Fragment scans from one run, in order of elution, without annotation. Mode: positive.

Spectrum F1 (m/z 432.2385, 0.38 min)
Mass	I
201.0692	1000
169.0992	919
319.1557	752
392.1761	494
224.0821	475
127.0859	433
306.1303	433
206.0688	418
301.1447	397
416.1781	383
257.1978	343
304.1145	317
176.0667	314
374.1671	314
182.0781	277
337.1616	274
302.1454	236
170.0510	232
159.0581	227
281.1423	222
320.1578	218
202.0542	203

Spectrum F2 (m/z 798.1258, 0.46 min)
Mass	I
160.0758	1000
177.1024	953
178.1042	167
161.0791	129
622.0264	50

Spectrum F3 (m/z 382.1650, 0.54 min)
Mass	I
202.0388	1000
184.0283	956
220.0496	387
283.0951	146
156.0335	102
185.0316	71
138.0217	61
203.0419	52
84.9598	45
192.0564	42

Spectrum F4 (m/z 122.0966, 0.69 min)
Mass	I
105.0701	1000
103.0541	622
77.0389	482
79.0548	392
105.0450	240
95.0496	203
106.0724	99
104.0591	81

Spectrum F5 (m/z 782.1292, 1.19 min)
Mass	I
144.0809	1000
622.0289	194
161.1067	182
145.0835	138

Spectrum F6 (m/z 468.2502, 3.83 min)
Mass	I
344.1736	1000
345.1772	316
285.1578	199
343.1642	163
150.0556	109
468.2487	97
133.0858	68
346.1967	53
89.0582	51
344.0956	51
225.1307	49
303.0820	47
99.9869	46

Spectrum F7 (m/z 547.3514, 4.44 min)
Mass	I
547.3526	1000
545.3680	126
481.2471	52
461.2172	51
479.2364	37
160.0780	34
427.2268	33
463.2322	27
370.2798	27
497.2243	27

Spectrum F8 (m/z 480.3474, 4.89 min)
Mass	I
480.3483	1000
445.2205	119
463.2332	59
427.2117	55
337.2538	33
426.2985	26
461.2202	25
446.2300	22
319.2404	22
159.1165	22

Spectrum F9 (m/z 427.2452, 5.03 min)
Mass	I
427.2469	1000
353.2469	108

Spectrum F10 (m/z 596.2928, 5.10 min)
Mass	I
596.2928	1000
594.2773	219
576.2846	34
578.2900	30
560.2781	24
580.2729	19
579.2866	18

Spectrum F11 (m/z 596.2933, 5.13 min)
Mass	I
596.2945	1000
578.2834	106
594.2790	90
579.2825	53

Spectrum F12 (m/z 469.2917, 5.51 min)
Mass	I
469.2894	1000
435.2536	66
431.3048	42
467.2508	39
433.2275	31
465.2560	30
429.2292	30

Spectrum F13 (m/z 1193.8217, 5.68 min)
Mass	I
413.2672	1000
414.2708	263
803.5435	149
804.5468	82
605.3969	68
605.8989	53
415.2734	41

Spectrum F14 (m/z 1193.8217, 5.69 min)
Mass	I
413.2671	1000
414.2704	256
803.5438	112
804.5480	61

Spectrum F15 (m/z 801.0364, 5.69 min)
Mass	I
411.2511	1000
413.2667	854
412.2548	269
414.2703	194
373.2742	52
391.2850	45

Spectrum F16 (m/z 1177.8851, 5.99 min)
Mass	I
357.2793	1000
358.2829	271
375.2897	179
785.5921	128
786.5959	66
339.2687	63
376.2934	47
373.2744	46

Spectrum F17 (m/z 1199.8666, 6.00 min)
Mass	I
415.2819	1000
413.2666	984
414.2701	316
416.2853	245
807.5743	169
433.2924	140
808.5776	91

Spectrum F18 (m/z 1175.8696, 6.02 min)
Mass	I
357.2794	1000
358.2832	249
373.2748	199
375.2899	140
355.2634	136
783.5744	70
339.2683	55
785.5894	46
784.5804	41

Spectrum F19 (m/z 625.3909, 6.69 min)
Mass	I
622.0284	1000
623.0323	260
540.0056	101
477.9899	43
625.3919	43

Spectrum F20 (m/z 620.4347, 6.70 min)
Mass	I
540.0054	1000
477.9882	374
558.0172	366
393.9697	223
475.9937	211
455.9857	194
415.9701	187
541.0097	138
331.9577	121
413.9782	119
351.9603	87
289.9420	69
457.9850	63
478.9871	62
353.9603	46
125.9932	44
414.9595	44
416.9634	42
290.9284	41

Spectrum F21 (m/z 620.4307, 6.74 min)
Mass	I
540.0067	1000
477.9909	516
558.0168	417
455.9874	255
475.9969	217
393.9709	212
413.9768	158
415.9717	155
541.0084	136
331.9509	129
457.9859	95
351.9588	74
289.9412	64
311.9503	58
329.9603	56
373.9651	52
353.9578	50
269.9334	45
559.0205	45
290.9228	44
478.9883	42

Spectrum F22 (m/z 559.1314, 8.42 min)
Mass	I
559.1306	1000
225.0588	57
357.0699	57
301.0604	50
223.0627	42
227.0410	38
299.0630	36
300.0618	32
356.0669	32
287.0060	32
285.0127	30
355.0727	28
226.0440	28
358.0678	27
224.0668	25
268.9923	25
226.0677	23
286.0107	22
281.0531	21
283.0493	18
267.9994	17
267.0009	17

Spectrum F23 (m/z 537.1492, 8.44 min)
Mass	I
355.0700	1000
299.0616	588
285.0096	586
223.0630	537
356.0713	456
225.0429	363
266.9991	317
281.0534	250
286.0116	186
300.0614	165
268.0003	154
207.0323	139
357.0655	127
371.0990	123
224.0642	117
287.0096	115
256.2640	110
309.2851	109
73.0465	108
149.0463	84
301.0586	76
282.2812	75

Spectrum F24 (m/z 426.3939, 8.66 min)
Mass	I
242.2853	1000
138.1288	621
166.1224	538
184.1328	375
380.3871	209
408.3813	204
240.2673	127
243.2860	89
139.1272	87
167.1257	78
121.1022	75
381.3928	73
409.3816	64
71.0872	42
241.2710	41

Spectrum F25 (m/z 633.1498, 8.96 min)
Mass	I
633.1486	1000
357.0670	113
356.0694	83
355.0710	64
223.0620	55
301.0607	44
225.0449	41
285.0099	37
358.0684	33
287.0066	32
281.0531	29
224.0693	29
283.0490	25
359.0656	25
267.9979	23
226.0653	23
227.0411	21
73.0470	20
300.0684	20
283.2640	18
373.0950	17
431.0843	17

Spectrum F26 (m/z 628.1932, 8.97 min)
Mass	I
355.0700	1000
223.0637	479
299.0622	387
356.0688	332
285.0091	308
371.1024	233
359.0301	207
357.0667	199
281.0510	144
267.0003	130
225.0439	130
429.0878	99
341.0158	97
224.0648	91
300.0638	85
286.0105	71
287.0056	71
73.0463	66
149.0446	62
373.0945	56
207.0319	54
297.0847	54

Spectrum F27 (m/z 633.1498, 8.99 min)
Mass	I
633.1490	1000
357.0667	174
356.0702	76
223.0621	69
355.0671	67
358.0643	53
301.0580	47
299.0654	46
287.0079	43
225.0614	42
361.0255	30
266.9991	30
300.0599	28
224.0661	27
286.0091	27
373.0993	26
343.0140	22
73.0467	21
431.0865	20
359.0611	20
267.9989	18
268.9990	18

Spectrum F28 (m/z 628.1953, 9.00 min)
Mass	I
355.0697	1000
356.0713	507
223.0635	486
299.0605	434
285.0102	343
357.0665	244
371.1004	230
359.0272	224
266.9983	188
281.0505	160
225.0456	157
300.0630	133
341.0168	115
429.0895	95
372.0988	91
297.0823	85
224.0637	84
286.0094	72
301.0603	68
149.0456	63
373.0893	61
73.0473	60

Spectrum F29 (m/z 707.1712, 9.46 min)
Mass	I
707.1685	1000
357.0697	91
373.0985	61
356.0695	61
355.0717	61
223.0635	41
225.0430	37
299.0653	37
359.0285	30
431.0855	30
358.0688	30
361.0264	29
300.0604	28
342.0175	27
301.0637	24
343.0156	23
224.0665	23
372.0957	23
341.0168	18
281.0494	17
286.0108	16
297.0833	16

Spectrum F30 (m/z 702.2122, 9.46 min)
Mass	I
355.0688	1000
223.0630	450
299.0621	381
359.0297	355
356.0698	316
429.0908	252
285.0105	252
357.0689	251
371.1007	232
281.0504	169
341.0176	146
300.0619	113
225.0449	110
430.0866	103
372.1006	102
360.0326	94
149.0439	92
266.9990	86
431.0891	85
361.0272	80
297.0814	79
373.0949	78

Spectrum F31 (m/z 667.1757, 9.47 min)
Mass	I
359.0288	1000
341.0172	486
360.0288	392
225.0432	372
429.0886	316
355.0685	315
239.0944	308
149.0466	263
221.0845	260
285.0100	247
311.2940	246
299.0634	212
73.0471	207
167.0551	198
342.0161	193
361.0286	174
343.0146	160
147.0665	131
207.0325	125
356.0731	120
430.0918	117
281.0501	111

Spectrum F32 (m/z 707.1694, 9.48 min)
Mass	I
707.1683	1000
357.0686	97
355.0706	73
299.0626	64
356.0720	59
223.0642	56
431.0868	41
301.0573	38
361.0259	36
285.0093	34
343.0155	30
360.0280	29
373.0947	28
225.0598	28
300.0658	28
359.0604	25
359.0337	25
287.0063	23
372.0995	22
149.0442	21
224.0640	20
268.9944	19

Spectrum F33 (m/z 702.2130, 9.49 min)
Mass	I
355.0705	1000
359.0277	488
223.0636	480
299.0625	381
356.0713	371
285.0085	303
371.0996	255
429.0917	227
341.0195	206
357.0680	165
281.0517	161
360.0298	157
225.0437	146
297.0833	143
149.0459	127
300.0620	116
267.0008	110
430.0894	103
445.1179	99
372.0999	96
301.0567	91
224.0650	85

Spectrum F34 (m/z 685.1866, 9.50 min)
Mass	I
355.0706	1000
359.0265	490
223.0642	471
356.0725	392
371.1009	373
429.0893	338
285.0096	332
299.0602	332
341.0188	326
357.0702	250
149.0462	229
360.0333	220
267.0012	212
225.0436	185
372.1018	135
224.0628	130
361.0240	124
281.0531	121
167.0551	108
373.1053	106
190.9000	93
358.0679	92

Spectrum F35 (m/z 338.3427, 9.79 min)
Mass	I
338.3446	1000
135.1179	720
97.0636	631
123.1150	607
303.3044	593
109.0991	538
102.0907	481
97.1028	439
100.0757	425

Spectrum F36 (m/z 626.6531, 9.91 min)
Mass	I
623.0317	1000
624.0348	781
541.0063	135
542.0118	98
625.0314	87
355.0688	70
394.9772	58
456.9869	50
622.9525	47
190.9013	45
559.0109	43
477.9861	42
540.0065	41

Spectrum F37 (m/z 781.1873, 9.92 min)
Mass	I
781.1866	1000
355.0696	227
357.0679	159
223.0627	99
299.0622	99
356.0686	95
301.0632	75
300.0625	60
358.0676	60
359.0309	56
285.0105	55
373.0953	48
371.1010	47
267.0010	47
341.0182	44
360.0310	43
431.0876	41
286.0097	40
361.0278	39
225.0468	35
281.0524	34
372.1021	34

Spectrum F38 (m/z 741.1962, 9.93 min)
Mass	I
299.0616	1000
359.0294	529
281.0514	465
149.0450	393
239.0943	328
341.0182	313
415.0368	312
300.0615	268
167.0556	257
355.0692	240
221.0859	227
225.0431	212
360.0284	170
301.0611	163
344.9759	158
282.0503	156
147.0649	154
429.0915	139
285.0103	112
416.0378	110
361.0259	107
356.0717	91

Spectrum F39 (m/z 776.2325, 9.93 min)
Mass	I
355.0704	1000
299.0613	358
223.0635	343
356.0715	320
371.1014	306
359.0291	296
429.0883	248
357.0694	220
285.0101	213
281.0533	171
341.0188	144
225.0437	122
297.0822	122
360.0264	119
445.1189	112
372.0994	110
430.0899	108
373.0936	105
149.0449	92
266.9996	90
300.0647	88
224.0636	88

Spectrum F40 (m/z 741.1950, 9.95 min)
Mass	I
299.0618	1000
149.0449	480
359.0287	435
281.0507	430
415.0372	299
239.0952	288
300.0616	288
167.0556	257
341.0185	242
147.0659	229
225.0427	220
355.0727	191
301.0610	161
221.0858	154
360.0302	149
344.9750	147
73.0472	139
429.0901	138
416.0356	136
283.0515	132
285.0108	120
361.0269	119

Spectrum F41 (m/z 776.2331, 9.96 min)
Mass	I
355.0696	1000
356.0710	376
359.0294	358
299.0624	346
371.1020	288
223.0639	279
285.0099	216
429.0876	209
341.0173	188
357.0661	166
281.0507	159
372.1018	127
149.0462	102
282.0526	99
430.0866	97
445.1206	96
360.0315	96
267.0008	92
373.0960	89
297.0822	81
167.0554	79
301.0610	74

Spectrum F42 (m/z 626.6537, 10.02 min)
Mass	I
623.0328	1000
624.0326	942
541.0056	194
190.9009	174
478.9968	127
540.0093	125
559.0222	102
355.0701	99
625.0369	78
477.9926	66
542.0051	66
476.9946	62
455.9839	61
394.9775	60
456.9953	59
543.0106	49
622.0289	49
415.9720	48
560.0279	44
622.9270	44
291.9353	42

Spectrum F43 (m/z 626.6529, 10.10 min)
Mass	I
623.0317	1000
624.0323	827
541.0009	105
625.0330	92
622.0333	77
542.0067	64
355.0649	62
560.0156	54
559.0154	49
190.9029	44
246.9202	42

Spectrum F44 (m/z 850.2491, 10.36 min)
Mass	I
355.0701	1000
371.1004	498
356.0696	322
223.0635	249
359.0284	246
429.0907	231
299.0649	214
300.0647	146
372.1006	141
281.0511	128
341.0154	124
285.0099	121
357.0674	119
297.0830	113
445.1200	94
446.1252	80
342.0208	75
149.0450	74
282.0511	73
373.0942	65
361.0223	65
301.0623	60

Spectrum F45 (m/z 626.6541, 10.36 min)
Mass	I
623.0316	1000
624.0344	856
541.0095	174
542.0097	157
190.9018	119
625.0290	107
456.9835	98
355.0674	93
478.9926	77
394.9738	72
540.0155	70
477.9883	64
269.9382	62
560.0275	57
622.0259	51
477.0003	50
414.9771	44
558.9991	43
289.9439	41

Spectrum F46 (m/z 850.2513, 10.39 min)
Mass	I
355.0702	1000
371.1008	354
299.0623	345
356.0699	312
359.0288	312
223.0639	258
429.0884	249
357.0690	191
285.0099	160
341.0181	150
281.0514	143
372.1016	125
445.1172	107
373.0961	87
300.0634	85
430.0898	76
360.0274	75
297.0811	74
225.0446	70
431.0854	67
361.0287	61
267.0016	60

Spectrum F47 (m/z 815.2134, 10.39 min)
Mass	I
355.0694	1000
299.0613	592
239.0947	357
356.0712	345
221.0844	307
281.0511	302
357.0680	253
359.0276	251
285.0101	224
149.0451	223
225.0437	194
415.0359	157
301.0594	145
300.0627	134
266.9977	120
341.0175	119
360.0270	111
167.0568	97
240.0976	88
416.0350	82
400.9873	81
418.9928	79

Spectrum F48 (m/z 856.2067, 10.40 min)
Mass	I
856.2070	1000
357.0680	424
355.0702	324
356.0700	258
373.0955	164
358.0670	163
359.0299	153
299.0615	140
285.0110	138
431.0847	137
372.0999	130
223.0634	110
361.0243	103
371.1021	103
300.0629	92
359.0684	91
374.0940	79
301.0617	75
429.0832	72
287.0087	71
341.0215	69
360.0287	68

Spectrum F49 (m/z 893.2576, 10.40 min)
Mass	I
355.0698	1000
356.0710	366
299.0641	323
359.0303	296
429.0870	257
371.1002	240
357.0677	198
223.0634	167
239.0949	159
341.0181	142
149.0464	113
281.0517	100
415.0357	93
445.1259	93
372.1022	92
221.0863	85
297.0832	85
167.0562	84
360.0249	83
285.0096	83
225.0436	82
300.0576	76

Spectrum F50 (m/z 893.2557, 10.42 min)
Mass	I
355.0687	1000
356.0713	449
359.0278	326
299.0621	289
429.0854	236
371.1002	225
341.0212	156
357.0646	153
285.0065	147
281.0518	139
372.1016	138
223.0683	130
239.0969	124
431.0932	121
373.0925	112
190.9009	95
503.1022	88
267.0006	88
300.0567	84
360.0256	81
415.0381	80
149.0465	77

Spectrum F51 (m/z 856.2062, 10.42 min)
Mass	I
856.2046	1000
357.0678	824
355.0696	337
223.0650	314
373.0956	289
299.0626	285
190.9028	246
359.0275	246
356.0648	198
361.0260	192
287.0056	135
358.0656	134
374.0966	128
167.0548	125
372.0930	116
301.0572	110
267.9985	104
224.0653	101
429.0860	100
342.0145	93
371.1046	91
302.0558	89

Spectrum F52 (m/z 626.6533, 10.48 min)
Mass	I
623.0323	1000
624.0352	791
541.0070	130
625.0340	95
355.0675	63
190.9014	56
622.0349	56
289.9456	53
542.0143	45

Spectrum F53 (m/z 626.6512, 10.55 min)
Mass	I
623.0311	1000
624.0335	719
541.0062	129
625.0370	116
542.0074	105
456.9922	98
478.9991	83
223.0622	82
540.0098	71
559.0176	69
355.0693	62
331.9496	59
622.0353	55
416.9735	54
190.9048	51
394.9746	48
415.9729	46
479.9917	44
393.9791	41

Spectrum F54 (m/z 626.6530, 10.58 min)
Mass	I
623.0320	1000
624.0332	736
541.0138	123
190.9023	79
542.0088	59
476.9916	54
625.0403	53
223.0627	51
355.0719	49
349.9660	43
394.9812	42
540.0125	41

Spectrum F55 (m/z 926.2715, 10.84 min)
Mass	I
355.0702	1000
371.1008	404
356.0705	336
429.0883	310
359.0276	292
299.0626	248
357.0700	215
223.0631	181
445.1210	165
430.0882	155
285.0105	134
341.0175	131
281.0515	130
372.1018	126
431.0869	99
297.0838	92
373.0973	92
360.0285	92
358.0692	63
446.1234	59
342.0219	57
300.0633	57

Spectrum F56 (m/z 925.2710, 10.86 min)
Mass	I
355.0702	1000
371.1002	518
429.0892	406
356.0706	354
359.0279	344
299.0621	271
223.0639	210
357.0684	192
445.1190	188
430.0903	171
372.1012	163
281.0524	132
285.0115	128
341.0189	126
431.0851	116
373.0972	109
360.0302	103
297.0806	82
300.0605	82
358.0693	75
221.0830	67
922.0138	67

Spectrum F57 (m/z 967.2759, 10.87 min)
Mass	I
355.0702	1000
429.0874	432
371.1003	393
359.0304	368
299.0630	241
356.0687	226
357.0663	221
239.0948	175
430.0910	157
223.0624	149
445.1190	127
341.0193	125
373.0927	117
431.0887	116
281.0543	104
360.0330	97
285.0102	95
221.0852	89
149.0462	88
225.0439	67
372.1020	67
342.0185	64

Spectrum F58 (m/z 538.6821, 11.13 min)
Mass	I
282.2786	1000
318.7919	244
363.7881	243
281.2939	224
336.8061	177
283.2850	168
381.7962	151
426.8003	143
408.7829	131
299.3047	120
453.7853	115
280.2626	108
355.0712	79
285.0111	73
190.9036	71
471.8008	69
364.7883	60
311.2908	57
299.0620	51
289.7902	50
223.0580	49
354.8150	48

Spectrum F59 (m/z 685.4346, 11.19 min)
Mass	I
685.4370	1000
190.9018	47

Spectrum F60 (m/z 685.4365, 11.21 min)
Mass	I
685.4359	1000
190.9021	10

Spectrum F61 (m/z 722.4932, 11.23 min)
Mass	I
685.4357	1000
607.3918	361
551.3282	346
495.2679	302
686.4395	294
663.4532	218
552.3332	147
664.4587	114
608.3917	102
496.2689	81
439.2050	59
665.4609	41

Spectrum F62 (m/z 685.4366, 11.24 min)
Mass	I
685.4361	1000

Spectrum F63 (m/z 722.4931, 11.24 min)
Mass	I
685.4370	1000
607.3932	318
551.3301	300
686.4393	290
495.2661	265
663.4510	223
552.3324	128
608.3957	115
496.2712	101
664.4609	68
439.2034	57

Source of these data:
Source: Acinonyx jubatus
Instrument: maXis
Sample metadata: extract: 50% methanol; material: feces; treatment: diet transition phase 2; method: C18 UHPLC, maXis Q-TOF, positive mode
Study: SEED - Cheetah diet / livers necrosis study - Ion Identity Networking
